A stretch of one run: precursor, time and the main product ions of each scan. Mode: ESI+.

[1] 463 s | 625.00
# m/e | RA
77.0390 | 9
105.0339 | 26
115.0547 | 10
128.0626 | 11
141.0705 | 11
149.0235 | 27
153.0690 | 9
154.0772 | 10
207.0657 | 45
229.0533 | 30
265.1072 | 17
268.2063 | 10
288.2683 | 9
300.2686 | 21
314.2842 | 15
323.1465 | 34
329.1359 | 100
330.1396 | 18
355.0817 | 11
399.1998 | 13
413.1231 | 38
435.2358 | 25

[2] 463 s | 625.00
# m/e | RA
77.0387 | 8
105.0339 | 25
115.0544 | 12
128.0623 | 11
141.0699 | 11
149.0235 | 22
152.0619 | 9
153.0694 | 10
154.0768 | 10
207.0654 | 38
229.0536 | 26
265.1070 | 15
300.2685 | 17
314.2838 | 8
323.1465 | 60
324.1501 | 10
329.1361 | 100
330.1393 | 19
355.0805 | 9
399.2003 | 9
413.1230 | 31
435.2356 | 21

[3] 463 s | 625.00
# m/e | RA
91.0547 | 10
105.0336 | 24
115.0545 | 14
128.0619 | 12
141.0699 | 12
146.0606 | 12
149.0237 | 22
152.0617 | 11
153.0693 | 12
154.0770 | 11
203.0817 | 13
207.0655 | 38
229.0538 | 23
265.1068 | 15
300.2684 | 17
323.1466 | 94
324.1501 | 16
329.1359 | 100
330.1395 | 18
413.1224 | 29
435.2355 | 14
615.2784 | 11

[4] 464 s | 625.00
# m/e | RA
91.0546 | 8
105.0339 | 18
115.0544 | 12
128.0622 | 10
141.0702 | 10
146.0604 | 15
149.0235 | 17
152.0621 | 9
153.0695 | 10
154.0773 | 9
203.0822 | 19
207.0658 | 30
229.0544 | 19
265.1069 | 13
300.2688 | 14
323.1468 | 100
324.1498 | 17
329.1362 | 71
330.1396 | 13
413.1231 | 23
593.2979 | 11
615.2794 | 15

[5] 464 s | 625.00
# m/e | RA
91.0546 | 8
105.0338 | 15
115.0546 | 11
128.0623 | 8
141.0703 | 9
146.0603 | 16
149.0238 | 16
153.0690 | 8
203.0820 | 20
207.0657 | 28
210.1492 | 8
229.0544 | 17
265.1071 | 13
300.2689 | 13
314.2841 | 8
323.1469 | 100
324.1500 | 17
329.1364 | 54
330.1395 | 9
413.1234 | 22
593.2968 | 12
615.2782 | 17

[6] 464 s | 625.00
# m/e | RA
91.0544 | 8
105.0339 | 13
115.0546 | 10
141.0706 | 8
146.0605 | 14
149.0235 | 17
153.0692 | 7
203.0816 | 17
207.0658 | 32
210.1490 | 7
229.0544 | 18
256.2069 | 7
265.1071 | 14
300.2689 | 14
302.2843 | 7
314.2845 | 14
323.1467 | 100
324.1500 | 16
329.1362 | 39
413.1234 | 21
593.2975 | 11
615.2788 | 15

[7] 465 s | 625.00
# m/e | RA
91.0543 | 9
105.0340 | 13
115.0547 | 10
146.0605 | 11
149.0236 | 22
203.0818 | 14
207.0657 | 43
229.0546 | 22
265.1071 | 18
288.2688 | 9
300.2689 | 19
302.2845 | 10
314.2845 | 24
323.1467 | 100
324.1499 | 16
329.1362 | 34
355.0813 | 9
399.1991 | 10
403.3315 | 9
413.1230 | 27
569.1982 | 8
615.2785 | 13

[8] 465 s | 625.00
# m/e | RA
91.0549 | 11
105.0340 | 14
115.0547 | 11
149.0236 | 35
207.0659 | 66
229.0545 | 30
265.1069 | 30
286.2525 | 12
288.2691 | 13
300.2691 | 29
302.2838 | 14
314.2848 | 36
323.1469 | 100
324.1501 | 16
329.1363 | 33
355.0818 | 13
399.1989 | 17
403.3323 | 17
413.1237 | 39
569.1990 | 20
615.2784 | 11
617.1844 | 15

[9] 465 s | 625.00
# m/e | RA
149.0235 | 52
189.0560 | 15
207.0658 | 100
229.0533 | 37
265.1076 | 46
268.2061 | 16
286.2532 | 16
288.2694 | 17
300.2691 | 45
302.2842 | 16
312.2689 | 16
314.2845 | 42
323.1472 | 73
329.1369 | 27
355.0819 | 17
399.2002 | 23
403.3326 | 25
413.1233 | 51
536.3215 | 16
569.1991 | 43
609.1587 | 15
617.1841 | 30

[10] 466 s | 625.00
# m/e | RA
149.0239 | 57
189.0559 | 16
207.0657 | 100
229.0517 | 28
247.0978 | 14
265.1080 | 54
268.2061 | 15
286.2532 | 16
288.2695 | 19
300.2693 | 45
312.2684 | 18
314.2848 | 30
323.1479 | 33
355.0818 | 16
399.1996 | 18
403.3328 | 17
413.1232 | 45
536.3199 | 14
569.1992 | 51
570.2028 | 15
609.1583 | 19
617.1845 | 36

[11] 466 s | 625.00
# m/e | RA
149.0237 | 57
189.0558 | 17
207.0658 | 100
229.0496 | 21
247.0967 | 14
265.1079 | 58
268.2065 | 16
286.2531 | 18
288.2688 | 18
298.2529 | 15
300.2694 | 51
312.2693 | 23
313.1418 | 18
314.2847 | 22
323.1472 | 22
327.1789 | 17
355.0819 | 15
413.1234 | 39
569.1996 | 53
570.2022 | 15
609.1592 | 20
617.1844 | 38

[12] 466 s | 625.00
# m/e | RA
149.0236 | 59
158.0598 | 16
189.0559 | 17
207.0659 | 100
229.0495 | 19
247.0968 | 16
265.1077 | 61
268.2068 | 17
286.2537 | 19
288.2698 | 22
298.2536 | 16
300.2698 | 53
312.2690 | 28
313.1411 | 19
314.2845 | 19
323.1478 | 25
413.1235 | 38
507.1636 | 14
569.1990 | 49
570.2037 | 14
609.1593 | 22
617.1855 | 42

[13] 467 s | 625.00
# m/e | RA
149.0238 | 59
189.0555 | 15
207.0658 | 100
215.0914 | 16
229.0489 | 15
247.0973 | 15
265.1077 | 57
268.2070 | 16
286.2534 | 18
288.2687 | 19
298.2529 | 15
300.2687 | 50
302.2893 | 19
312.2689 | 28
313.1416 | 18
314.2839 | 18
323.1471 | 45
355.0817 | 14
413.1235 | 38
569.1962 | 38
609.1582 | 26
617.1838 | 34

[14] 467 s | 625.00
# m/e | RA
91.0546 | 16
115.0545 | 16
149.0238 | 63
189.0560 | 18
207.0657 | 100
215.0914 | 17
247.0971 | 16
265.1078 | 62
286.2530 | 19
288.2686 | 20
300.2690 | 52
302.2877 | 19
302.3045 | 18
312.2689 | 31
314.2845 | 18
323.1473 | 88
355.0816 | 17
413.1236 | 43
501.2453 | 15
569.1933 | 32
609.1584 | 48
617.1843 | 32

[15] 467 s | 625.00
# m/e | RA
91.0547 | 16
115.0545 | 13
135.0809 | 13
149.0237 | 57
189.0558 | 19
207.0660 | 82
215.0918 | 18
265.1076 | 53
288.2693 | 14
300.2690 | 39
302.3015 | 36
312.2685 | 21
314.2854 | 15
323.1472 | 100
324.1514 | 17
355.0819 | 21
363.1100 | 16
413.1234 | 35
569.1713 | 26
609.1581 | 64
610.1611 | 19
617.1853 | 19

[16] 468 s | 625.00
# m/e | RA
149.0237 | 63
157.0504 | 15
189.0559 | 23
207.0656 | 74
215.0918 | 19
265.1076 | 58
297.0399 | 17
300.2688 | 32
302.3016 | 31
312.2689 | 18
323.1470 | 100
324.1505 | 16
329.1366 | 14
355.0813 | 29
363.1089 | 20
413.1233 | 38
471.1652 | 16
569.1702 | 39
601.1320 | 15
609.1582 | 90
610.1611 | 28
617.1840 | 13

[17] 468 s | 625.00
# m/e | RA
149.0237 | 63
157.0501 | 15
189.0554 | 25
207.0659 | 69
215.0916 | 17
265.1076 | 55
297.0400 | 20
300.2692 | 26
302.3017 | 18
312.2686 | 15
323.1472 | 75
329.1363 | 15
355.0816 | 33
363.1084 | 20
413.1236 | 37
453.1164 | 15
471.1656 | 16
569.1688 | 44
570.1724 | 14
601.1315 | 20
609.1581 | 100
610.1613 | 30

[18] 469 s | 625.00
# m/e | RA
149.0234 | 58
157.0502 | 14
189.0548 | 24
207.0655 | 57
215.0912 | 15
265.1072 | 48
297.0397 | 19
300.2686 | 20
312.2682 | 12
323.1464 | 48
329.1360 | 12
355.0809 | 32
363.1078 | 17
376.3197 | 14
413.1230 | 35
453.1156 | 16
471.1651 | 15
569.1681 | 44
570.1706 | 12
601.1309 | 26
609.1569 | 100
610.1608 | 30

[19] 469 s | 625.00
# m/e | RA
149.0237 | 60
157.0505 | 15
189.0555 | 25
207.0658 | 61
215.0913 | 17
265.1075 | 53
297.0399 | 23
300.2692 | 20
312.2686 | 13
323.1469 | 32
329.1364 | 12
355.0816 | 36
363.1088 | 17
376.3212 | 15
413.1237 | 41
453.1161 | 19
471.1656 | 16
569.1689 | 48
570.1736 | 14
601.1320 | 36
609.1580 | 100
610.1615 | 31

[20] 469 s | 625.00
# m/e | RA
149.0237 | 68
157.0504 | 17
189.0553 | 28
207.0656 | 69
215.0917 | 22
233.0930 | 18
265.1077 | 58
297.0398 | 26
300.2690 | 20
312.2689 | 14
323.1466 | 21
355.0813 | 41
363.1085 | 18
413.1231 | 50
414.1650 | 18
453.1159 | 25
471.1647 | 15
569.1704 | 49
601.1311 | 47
602.1353 | 15
609.1575 | 100
610.1609 | 30

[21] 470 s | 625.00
# m/e | RA
146.0604 | 21
149.0235 | 70
157.0502 | 18
189.0551 | 27
207.0657 | 71
215.0914 | 25
229.0475 | 15
233.0925 | 31
265.1074 | 61
297.0401 | 27
300.2685 | 21
355.0814 | 41
363.1082 | 19
413.1235 | 52
414.1632 | 37
453.1157 | 28
569.1709 | 49
570.1736 | 15
601.1314 | 55
602.1351 | 17
609.1580 | 100
610.1614 | 29

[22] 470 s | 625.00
# m/e | RA
146.0605 | 22
149.0237 | 66
157.0502 | 19
189.0552 | 24
207.0657 | 69
215.0914 | 24
229.0479 | 14
233.0923 | 31
265.1073 | 57
297.0399 | 25
300.2685 | 20
355.0812 | 37
363.1082 | 19
413.1234 | 49
414.1638 | 37
453.1156 | 25
471.1658 | 14
569.1688 | 47
601.1313 | 48
602.1347 | 15
609.1575 | 100
610.1612 | 31

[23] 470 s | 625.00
# m/e | RA
146.0605 | 15
149.0235 | 56
157.0499 | 18
189.0556 | 21
207.0657 | 59
215.0915 | 21
229.0477 | 11
233.0927 | 20
265.1074 | 51
297.0400 | 18
300.2690 | 17
355.0813 | 29
363.1078 | 18
413.1230 | 39
414.1636 | 23
453.1151 | 18
471.1650 | 13
569.1680 | 44
570.1707 | 13
601.1314 | 31
609.1577 | 100
610.1615 | 31

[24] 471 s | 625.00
# m/e | RA
149.0236 | 46
157.0499 | 17
189.0553 | 17
207.0655 | 51
215.0918 | 17
229.0476 | 9
233.0925 | 10
265.1072 | 43
297.0396 | 13
300.2686 | 13
314.2838 | 10
355.0812 | 24
363.1070 | 15
413.1229 | 31
414.1648 | 11
453.1152 | 13
471.1653 | 11
569.1677 | 42
570.1700 | 12
601.1313 | 16
609.1576 | 100
610.1612 | 29

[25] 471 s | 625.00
# m/e | RA
149.0236 | 40
157.0502 | 13
189.0552 | 14
207.0658 | 46
215.0917 | 14
229.0474 | 9
265.1072 | 35
297.0393 | 11
300.2688 | 11
312.2693 | 8
314.2845 | 15
355.0813 | 21
363.1077 | 13
413.1231 | 27
453.1151 | 9
471.1649 | 10
569.1685 | 37
570.1710 | 10
601.1318 | 7
609.1579 | 100
610.1614 | 31
611.1625 | 7

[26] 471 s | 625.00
# m/e | RA
149.0235 | 34
157.0500 | 11
189.0553 | 12
207.0654 | 41
215.0915 | 11
229.0476 | 10
247.0962 | 6
265.1071 | 29
297.0393 | 8
300.2687 | 10
312.2690 | 11
314.2840 | 19
329.1363 | 6
355.0811 | 18
363.1073 | 9
413.1228 | 26
471.1649 | 8
569.1684 | 31
570.1705 | 8
609.1570 | 100
610.1609 | 30
611.1622 | 7

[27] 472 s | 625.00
# m/e | RA
149.0236 | 29
157.0499 | 9
189.0551 | 11
207.0656 | 40
215.0918 | 9
229.0477 | 13
265.1075 | 24
297.0399 | 8
300.2690 | 10
312.2690 | 14
314.2842 | 19
329.1362 | 10
355.0816 | 16
363.1071 | 8
413.1230 | 26
414.1278 | 6
471.1652 | 6
569.1702 | 26
570.1722 | 7
609.1575 | 100
610.1613 | 30
611.1628 | 7

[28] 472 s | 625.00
# m/e | RA
149.0235 | 28
157.0504 | 8
189.0553 | 10
207.0655 | 39
215.0910 | 8
229.0477 | 14
265.1073 | 20
297.0395 | 8
300.2687 | 9
312.2691 | 18
314.2841 | 17
329.1367 | 13
355.0811 | 15
363.1083 | 7
413.1234 | 28
414.1266 | 6
563.3757 | 6
569.1727 | 23
570.1728 | 6
609.1575 | 100
610.1617 | 30
611.1628 | 7

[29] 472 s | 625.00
# m/e | RA
149.0235 | 26
157.0499 | 7
189.0549 | 8
207.0654 | 38
215.0914 | 8
229.0472 | 15
265.1074 | 18
297.0392 | 7
300.2686 | 8
312.2681 | 17
314.2839 | 12
323.1468 | 8
329.1360 | 13
355.0812 | 13
363.1084 | 5
413.1230 | 30
414.1263 | 6
563.3761 | 7
569.1724 | 20
609.1570 | 100
610.1606 | 31
611.1631 | 7

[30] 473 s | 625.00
# m/e | RA
149.0238 | 25
157.0502 | 6
189.0553 | 7
207.0655 | 37
215.0916 | 7
229.0475 | 15
265.1075 | 16
297.0399 | 7
300.2690 | 8
312.2688 | 13
314.2846 | 9
323.1467 | 12
329.1364 | 9
355.0813 | 13
363.1078 | 4
413.1234 | 28
414.1267 | 6
563.3759 | 9
569.1752 | 18
609.1576 | 100
610.1614 | 30
611.1639 | 7

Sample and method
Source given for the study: cover crops
This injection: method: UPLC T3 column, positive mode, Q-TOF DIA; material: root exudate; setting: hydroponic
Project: CoverCrop RootExudates LCMS/MS DIA
Accession: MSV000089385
